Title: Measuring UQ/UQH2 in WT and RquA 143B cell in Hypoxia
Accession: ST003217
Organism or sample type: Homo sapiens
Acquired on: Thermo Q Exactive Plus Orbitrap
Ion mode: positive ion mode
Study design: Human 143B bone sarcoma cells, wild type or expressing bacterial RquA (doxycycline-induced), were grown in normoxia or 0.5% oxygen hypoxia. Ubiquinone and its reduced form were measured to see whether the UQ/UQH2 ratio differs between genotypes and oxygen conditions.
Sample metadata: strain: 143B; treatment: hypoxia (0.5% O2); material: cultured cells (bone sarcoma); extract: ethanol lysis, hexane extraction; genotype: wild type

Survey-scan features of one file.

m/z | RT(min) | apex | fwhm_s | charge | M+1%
790.543 | 8.93 | 1.0e5 | 1 | - | -
822.647 | 8.93 | 5.7e4 | 10 | 1 | 47
816.595 | 8.93 | 3.6e4 | 5 | - | -
790.519 | 8.94 | 9.8e4 | 1 | - | -
822.624 | 8.95 | 4.7e4 | 2 | - | -
813.630 | 8.98 | 3.6e4 | 3 | - | -
822.623 | 9.00 | 4.6e4 | 1 | - | -
722.512 | 9.01 | 3.6e4 | 2 | - | -
822.651 | 9.02 | 5.0e4 | 1 | - | -
628.629 | 9.02 | 1.3e5 | 9 | - | -
638.629 | 9.03 | 4.8e4 | 9 | 1 | 42
617.635 | 9.03 | 3.8e4 | 1 | - | -
629.636 | 9.06 | 6.0e4 | 10 | - | -
822.647 | 9.06 | 5.6e4 | 3 | - | -
813.626 | 9.08 | 4.3e4 | 3 | - | -
825.528 | 9.08 | 3.8e4 | 3 | - | -
822.646 | 9.11 | 5.4e4 | 1 | - | -
628.623 | 9.11 | 1.2e5 | 2 | - | -
822.624 | 9.11 | 5.4e4 | 2 | - | -
776.656 | 9.11 | 5.2e4 | 2 | - | -
722.512 | 9.11 | 3.6e4 | 10 | - | -
617.646 | 9.12 | 4.4e4 | 27 | - | -
790.520 | 9.16 | 1.3e5 | 8 | - | -
895.717 | 9.16 | 5.7e4 | 3 | - | -
897.731 | 9.16 | 4.6e4 | 2 | - | -
799.542 | 9.16 | 4.2e4 | 28 | - | -
893.708 | 9.16 | 3.8e4 | 25 | - | -
638.635 | 9.17 | 3.8e4 | 3 | - | -
638.631 | 9.19 | 4.9e4 | 4 | - | -
863.676 | 9.20 | 3.7e4 | 11 | - | -
816.597 | 9.20 | 3.6e4 | 1 | - | -
822.647 | 9.22 | 6.1e4 | 5 | - | -
776.633 | 9.22 | 4.9e4 | 6 | 1 | 24
813.632 | 9.23 | 3.7e4 | 8 | - | -
722.492 | 9.25 | 3.7e4 | 5 | - | -
628.627 | 9.26 | 1.3e5 | 7 | - | -
822.622 | 9.26 | 5.5e4 | 1 | - | -
790.521 | 9.29 | 1.2e5 | 6 | - | -
980.278 | 9.29 | 1.2e5 | 20 | - | -
822.624 | 9.31 | 5.0e4 | 2 | - | -
